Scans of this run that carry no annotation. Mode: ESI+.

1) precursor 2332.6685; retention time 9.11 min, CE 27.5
strong (>30%): 184.073 597.491 721.486 780.555 1376.689 1413.618
medium (5-30%): 170.543 197.738 278.433 316.534 491.385 497.680 556.985 1087.928

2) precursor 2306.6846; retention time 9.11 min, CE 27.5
strong (>30%): 184.074 478.330 502.334 597.488 780.555
medium (5-30%): 198.089 575.506 598.491 721.484 722.483 781.558 796.518 1198.983 1274.377

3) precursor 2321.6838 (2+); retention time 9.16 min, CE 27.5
strong (>30%): 597.487 721.480 780.554
medium (5-30%): 575.505 598.494 621.486 623.501 647.505 722.482 771.491 781.557 804.556 806.568 830.569

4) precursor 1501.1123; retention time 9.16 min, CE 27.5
strong (>30%): 184.074
medium (5-30%): 185.078
weak (<5%): 126.573 182.854 238.825 332.447 373.921 389.775 416.720 582.015 632.631 740.422 968.237 1461.001

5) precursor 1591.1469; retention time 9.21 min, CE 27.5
strong (>30%): 184.074
medium (5-30%): 146.982 185.077 597.490 623.505 624.510
weak (<5%): 125.000 198.089 598.492 601.526 747.498 748.502 806.569 807.572

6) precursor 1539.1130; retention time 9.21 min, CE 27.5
strong (>30%): 146.982 597.487 598.490 721.480 780.554
medium (5-30%): 184.074 198.090 465.239 575.505 576.509 722.483 781.557

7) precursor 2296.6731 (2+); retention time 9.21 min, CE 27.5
strong (>30%): 597.487 721.481 780.554
medium (5-30%): 575.505 598.490 722.484 781.557 1538.120 1539.121
weak (<5%): 772.581

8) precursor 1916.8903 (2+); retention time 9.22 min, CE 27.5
strong (>30%): 597.487 721.481 780.554 781.557
medium (5-30%): 575.505 598.490 722.484 1538.118
weak (<5%): 576.508 772.588 782.561 1539.117

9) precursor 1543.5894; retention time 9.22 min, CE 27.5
strong (>30%): 184.074
medium (5-30%): 185.077
weak (<5%): 125.000

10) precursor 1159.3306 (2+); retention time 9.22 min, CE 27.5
strong (>30%): 597.487 721.480 780.554
medium (5-30%): 575.505 576.507 598.491 722.483 781.557
weak (<5%): 198.089 465.242

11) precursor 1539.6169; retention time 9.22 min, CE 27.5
strong (>30%): 146.982 184.074 597.487 598.490 721.480 722.483 780.554
medium (5-30%): 198.090 575.505 576.509 599.494 781.557 782.562
weak (<5%): 723.487

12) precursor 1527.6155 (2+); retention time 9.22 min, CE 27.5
strong (>30%): 478.328 502.331 597.487 721.481 758.574 780.550 1527.619
medium (5-30%): 503.332 575.508 598.492 759.575 781.551 1148.339 1148.838

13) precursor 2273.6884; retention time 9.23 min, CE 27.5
strong (>30%): 184.074
medium (5-30%): 758.573
weak (<5%): 759.582

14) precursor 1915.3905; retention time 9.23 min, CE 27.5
strong (>30%): 184.074 198.089 478.330 502.332 796.521
medium (5-30%): 575.502 649.930 664.274 777.541 778.051 1108.902 1156.828 1536.057 1868.705

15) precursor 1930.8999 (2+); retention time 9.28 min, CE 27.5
strong (>30%): 597.487 721.480 780.554 781.556
medium (5-30%): 575.505 598.490 623.504 722.484 747.495 806.570 807.572
weak (<5%): 624.509 748.500 1539.120

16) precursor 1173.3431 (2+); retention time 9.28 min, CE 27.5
strong (>30%): 575.504 597.487 598.490 623.502 624.507 721.480 722.483 747.497 780.553 781.556
medium (5-30%): 576.508 748.502 806.569 807.572

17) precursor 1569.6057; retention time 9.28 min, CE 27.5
strong (>30%): 184.074
medium (5-30%): 185.077
weak (<5%): 125.000

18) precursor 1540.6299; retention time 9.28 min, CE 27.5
strong (>30%): 184.074
medium (5-30%): 146.982 597.486
weak (<5%): 125.000 598.490

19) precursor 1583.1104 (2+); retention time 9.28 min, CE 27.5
strong (>30%): 502.331 504.344 759.580 1191.341
medium (5-30%): 503.333 575.504 597.490 598.497 601.523 623.497 758.580 780.551 838.519 1190.841

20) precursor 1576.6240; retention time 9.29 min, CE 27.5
strong (>30%): 146.982 184.074 597.488 623.502
medium (5-30%): 198.089 575.506 601.521 621.490 624.508 647.501 721.483 747.498 780.555 806.567

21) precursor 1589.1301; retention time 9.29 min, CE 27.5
strong (>30%): 146.982 184.074 597.490 621.489 623.502 647.502 747.502 806.570
medium (5-30%): 198.090 601.527 622.493 648.508 673.520 721.482

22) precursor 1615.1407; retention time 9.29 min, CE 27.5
strong (>30%): 146.982 184.074 597.489 623.505 647.500 673.516 674.522 747.502 780.561
medium (5-30%): 624.507 648.504 721.480 722.482 806.580

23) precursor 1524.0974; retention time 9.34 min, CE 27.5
strong (>30%): 184.074
weak (<5%): 125.000

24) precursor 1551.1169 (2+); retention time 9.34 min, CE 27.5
strong (>30%): 597.485 623.502 721.477 780.553 784.588 785.591
medium (5-30%): 507.574 575.509 598.489 722.492 747.499 781.557 806.570 1084.369

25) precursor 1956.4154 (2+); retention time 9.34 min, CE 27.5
strong (>30%): 597.488 623.502 721.480 747.495 780.554 806.570
medium (5-30%): 598.492 601.521 624.511 722.487 748.499 781.554 804.559 807.567

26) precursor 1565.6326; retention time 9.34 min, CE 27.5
strong (>30%): 146.982 184.074 597.487 598.490 623.503 624.506
medium (5-30%): 721.481 722.484 747.495 748.498 780.551 781.556 806.568 807.574

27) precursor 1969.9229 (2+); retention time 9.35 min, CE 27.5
strong (>30%): 597.488 623.503 624.507 721.480 747.496 780.554 806.570 807.570
medium (5-30%): 598.492 601.520 647.501 722.486 748.501 781.556

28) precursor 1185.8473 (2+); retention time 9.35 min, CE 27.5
strong (>30%): 597.487 623.503 624.505 721.480 747.496 780.555 806.570
medium (5-30%): 575.503 598.490 601.522 722.480 748.501 781.555 807.574

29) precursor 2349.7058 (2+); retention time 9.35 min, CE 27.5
strong (>30%): 597.488 623.503 747.496 780.553 781.555 806.569 807.573
medium (5-30%): 598.488 601.521 624.506 721.481 722.486 748.499 1565.122

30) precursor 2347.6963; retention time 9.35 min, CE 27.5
strong (>30%): 184.074 597.488 623.502 721.490 747.499 780.553 806.579
medium (5-30%): 198.089 575.507 598.491 601.523 621.491 624.508 807.573

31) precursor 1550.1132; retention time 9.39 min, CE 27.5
strong (>30%): 184.074
weak (<5%): 784.591

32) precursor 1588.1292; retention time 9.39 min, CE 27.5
strong (>30%): 146.982 184.074 597.491 621.488 623.501 647.503 721.480 745.479 780.557
medium (5-30%): 601.525 747.498 771.498 804.555 806.569

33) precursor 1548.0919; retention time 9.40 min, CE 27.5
strong (>30%): 184.074
medium (5-30%): 146.982 575.511 597.488 598.491 623.503 721.480 722.485 781.557
weak (<5%): 185.076 268.030 368.706 383.280 458.037

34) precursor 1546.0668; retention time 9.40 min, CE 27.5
strong (>30%): 184.074
medium (5-30%): 146.982 185.077 186.079 575.507 597.486 623.504 721.479 780.551
weak (<5%): 806.578

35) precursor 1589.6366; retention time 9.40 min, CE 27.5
strong (>30%): 146.982 184.074 597.487 623.503 647.503 747.494 806.568
medium (5-30%): 598.489 601.521 621.490 622.492 624.506 648.509 780.558

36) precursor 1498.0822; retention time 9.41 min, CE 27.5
strong (>30%): 184.074
medium (5-30%): 230.278
weak (<5%): 104.116 386.208

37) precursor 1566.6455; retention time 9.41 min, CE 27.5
strong (>30%): 184.074
medium (5-30%): 146.982 597.487 623.504 624.507
weak (<5%): 125.000 198.090 598.492 721.479 806.570

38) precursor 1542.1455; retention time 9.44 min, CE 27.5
strong (>30%): 184.074
weak (<5%): 125.000

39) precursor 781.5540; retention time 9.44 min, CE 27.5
strong (>30%): 86.097 146.982 184.074 598.490
medium (5-30%): 576.508 597.488 722.480
weak (<5%): 87.100 91.954 95.086 147.986 781.561

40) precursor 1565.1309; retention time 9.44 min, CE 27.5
strong (>30%): 146.982 184.074 597.486 598.490 623.503 624.506 721.481
medium (5-30%): 575.503 722.486 747.497 780.555 781.553 806.568 807.572

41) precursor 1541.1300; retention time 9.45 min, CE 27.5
strong (>30%): 184.074
medium (5-30%): 146.982 185.077
weak (<5%): 125.000 592.530

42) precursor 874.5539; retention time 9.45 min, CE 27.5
strong (>30%): 86.097 146.982 623.502 747.497
medium (5-30%): 91.952 601.521 806.567
weak (<5%): 95.086 161.990 182.117 555.078 576.043 647.005 814.750

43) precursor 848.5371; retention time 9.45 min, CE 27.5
strong (>30%): 86.097 146.982 184.074 597.487 721.480
medium (5-30%): 91.948 91.955 465.241 575.504 780.551
weak (<5%): 162.956 185.078 537.360 630.587

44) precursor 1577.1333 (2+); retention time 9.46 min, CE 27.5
strong (>30%): 597.488 598.490 623.502 624.510 721.482 747.494 775.602 780.550 781.564 806.568 830.574
medium (5-30%): 647.504 716.523 722.485

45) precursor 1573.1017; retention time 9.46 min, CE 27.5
strong (>30%): 184.074
medium (5-30%): 146.982 592.534 623.505 624.507 647.506 747.493 748.501
weak (<5%): 442.967 597.489 648.514 716.523 717.523 806.577

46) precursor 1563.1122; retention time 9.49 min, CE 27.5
strong (>30%): 184.074
medium (5-30%): 185.077

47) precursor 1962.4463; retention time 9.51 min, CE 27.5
strong (>30%): 146.982 184.074 592.531 593.537 647.503 648.508 649.513 716.523 771.496 775.597
medium (5-30%): 570.551 717.532 776.600 830.569

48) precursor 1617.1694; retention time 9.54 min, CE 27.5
strong (>30%): 184.074
medium (5-30%): 185.077
weak (<5%): 125.000

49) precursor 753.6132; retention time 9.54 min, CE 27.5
strong (>30%): 184.074
weak (<5%): 86.097

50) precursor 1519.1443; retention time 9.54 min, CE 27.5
strong (>30%): 184.074
weak (<5%): 179.339 185.077 650.765 661.815 729.652 1422.332

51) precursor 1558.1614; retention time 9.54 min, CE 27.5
strong (>30%): 146.981 184.074
medium (5-30%): 118.978 138.980 343.765 371.706 446.230 570.557 736.772 903.025 970.548

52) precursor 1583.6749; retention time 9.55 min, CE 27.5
strong (>30%): 146.982 592.531 647.502 716.526 771.497
medium (5-30%): 184.074 198.089 570.550 625.522 648.507 775.598 830.571
weak (<5%): 772.498 776.606

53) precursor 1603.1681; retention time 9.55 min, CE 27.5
strong (>30%): 184.074 575.505
medium (5-30%): 185.077 647.504
weak (<5%): 125.000 198.089 254.960 510.171 686.955 1308.354

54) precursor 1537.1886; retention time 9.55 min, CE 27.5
strong (>30%): 184.074
weak (<5%): 125.000

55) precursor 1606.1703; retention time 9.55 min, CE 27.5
strong (>30%): 184.074
medium (5-30%): 185.078
weak (<5%): 125.000 796.593

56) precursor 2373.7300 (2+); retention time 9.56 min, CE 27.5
strong (>30%): 1259.045 2322.591 2502.139 2601.709 2604.751 2712.885 2735.847 3226.625 3269.946 4015.889 4120.103 4399.917 4474.404 4727.706

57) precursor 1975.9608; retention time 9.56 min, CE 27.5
strong (>30%): 184.074 647.505
medium (5-30%): 146.982 355.469 527.210 592.532 623.498 677.627 771.503 812.689 859.224 873.564 1817.588 1880.068

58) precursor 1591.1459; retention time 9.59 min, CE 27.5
strong (>30%): 184.074
weak (<5%): 185.078

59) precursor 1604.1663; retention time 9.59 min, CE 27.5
strong (>30%): 184.074
medium (5-30%): 575.506 576.506
weak (<5%): 125.000 185.077

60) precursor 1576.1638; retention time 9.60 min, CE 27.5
strong (>30%): 184.074
medium (5-30%): 185.077
weak (<5%): 125.000

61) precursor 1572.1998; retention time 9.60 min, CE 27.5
strong (>30%): 184.074
medium (5-30%): 185.078
weak (<5%): 186.079 540.596 730.544 1166.731 1555.347

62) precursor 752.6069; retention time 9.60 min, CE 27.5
strong (>30%): 184.074
weak (<5%): 86.097

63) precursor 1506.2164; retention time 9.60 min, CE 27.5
strong (>30%): 184.074
medium (5-30%): 753.616

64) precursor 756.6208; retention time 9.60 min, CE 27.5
strong (>30%): 184.074 185.077
medium (5-30%): 186.078
weak (<5%): 86.097 187.081

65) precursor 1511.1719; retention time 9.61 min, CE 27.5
strong (>30%): 184.074
weak (<5%): 125.000

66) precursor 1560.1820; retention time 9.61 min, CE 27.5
strong (>30%): 184.074

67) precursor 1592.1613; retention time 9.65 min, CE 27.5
strong (>30%): 184.074
medium (5-30%): 185.077
weak (<5%): 125.000

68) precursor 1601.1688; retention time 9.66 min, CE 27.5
strong (>30%): 184.074
weak (<5%): 185.077

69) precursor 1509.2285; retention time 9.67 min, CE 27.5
strong (>30%): 184.074
medium (5-30%): 185.077
weak (<5%): 186.079

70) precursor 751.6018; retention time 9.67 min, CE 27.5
strong (>30%): 184.074
medium (5-30%): 91.951

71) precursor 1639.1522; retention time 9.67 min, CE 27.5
strong (>30%): 184.074 647.503
medium (5-30%): 648.509 712.728 771.503 772.499 830.574
weak (<5%): 146.981 195.199 309.598 313.917 334.062 334.105 562.630

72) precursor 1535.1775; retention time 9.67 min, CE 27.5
strong (>30%): 184.074
weak (<5%): 125.000

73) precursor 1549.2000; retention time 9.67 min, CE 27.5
strong (>30%): 184.074
medium (5-30%): 1177.724 1417.029
weak (<5%): 355.917 555.395 566.485

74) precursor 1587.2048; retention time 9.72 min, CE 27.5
strong (>30%): 184.074
weak (<5%): 834.603

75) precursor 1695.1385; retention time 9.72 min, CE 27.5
strong (>30%): 184.074
weak (<5%): 125.000 808.587

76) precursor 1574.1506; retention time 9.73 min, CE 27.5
strong (>30%): 184.074

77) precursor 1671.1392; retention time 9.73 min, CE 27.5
strong (>30%): 184.074
weak (<5%): 185.078

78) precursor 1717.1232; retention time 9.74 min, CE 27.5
strong (>30%): 647.503 648.507 771.493
medium (5-30%): 146.982 184.074 625.522 697.999 765.444 765.647 772.502 830.577 831.577 928.790 1335.808

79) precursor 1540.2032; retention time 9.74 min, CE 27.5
strong (>30%): 184.074
medium (5-30%): 185.078
weak (<5%): 125.000 186.079

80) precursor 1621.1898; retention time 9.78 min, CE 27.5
strong (>30%): 184.074
medium (5-30%): 185.077
weak (<5%): 125.000 146.982 198.089 647.508

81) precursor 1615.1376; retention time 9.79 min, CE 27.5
strong (>30%): 146.982 184.074 623.503 647.498
medium (5-30%): 198.090 624.510 635.507 648.502 673.523 674.522 748.503 771.497 772.502 807.573

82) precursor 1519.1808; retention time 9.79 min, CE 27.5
strong (>30%): 184.074

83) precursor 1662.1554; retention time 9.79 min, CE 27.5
strong (>30%): 146.982 184.074 570.552 592.533 673.514 716.526 775.601
medium (5-30%): 185.077 260.040 415.986 423.502 526.297 647.501 697.640

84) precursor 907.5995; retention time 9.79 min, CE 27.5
strong (>30%): 91.953
medium (5-30%): 70.940 81.020 89.060 133.085 176.880 222.022 286.993 442.711 482.918 505.546 607.897 685.836 853.000

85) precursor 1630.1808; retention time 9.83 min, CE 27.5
strong (>30%): 184.074
medium (5-30%): 185.077
weak (<5%): 125.000 146.982 1570.932

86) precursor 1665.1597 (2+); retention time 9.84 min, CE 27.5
strong (>30%): 646.558 647.512 648.504 673.520 674.522 771.510 797.520 798.520 830.583 856.589 857.593
medium (5-30%): 770.555 829.633 831.583

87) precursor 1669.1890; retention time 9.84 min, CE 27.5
strong (>30%): 184.074
medium (5-30%): 146.982 623.503
weak (<5%): 125.000 635.508 673.522 797.509 1066.631 1428.186

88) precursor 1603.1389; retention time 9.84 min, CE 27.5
strong (>30%): 184.074
medium (5-30%): 146.982 623.506 624.509 635.499 636.507 747.500 759.500 806.576 857.616
weak (<5%): 125.000 550.566 748.505 958.736

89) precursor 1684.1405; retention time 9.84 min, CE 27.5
strong (>30%): 184.074
medium (5-30%): 146.982 617.947 635.502 1045.337 1213.236
weak (<5%): 146.712 192.374

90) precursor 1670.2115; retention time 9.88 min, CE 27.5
strong (>30%): 184.074
medium (5-30%): 146.982 185.077 232.408 277.544 323.198 496.076 623.507 635.510 646.563 747.490 819.939 1207.960 1227.062

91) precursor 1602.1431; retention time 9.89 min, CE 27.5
strong (>30%): 146.982 184.074 623.502 635.502
medium (5-30%): 113.751 173.760 174.948 297.594 646.562 747.498 759.503 806.576 962.271 1090.683

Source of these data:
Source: Mus musculus
Mass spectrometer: Thermo Q Exactive Orbitrap
Sample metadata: material: blood plasma; medium: high-fat diet; treatment: dimethyl fumarate; chromatography: Reversed phase; Thermo Acclaim C30 (150 x 2.1mm,3um); sample source: Plasma; diet: HFD
Data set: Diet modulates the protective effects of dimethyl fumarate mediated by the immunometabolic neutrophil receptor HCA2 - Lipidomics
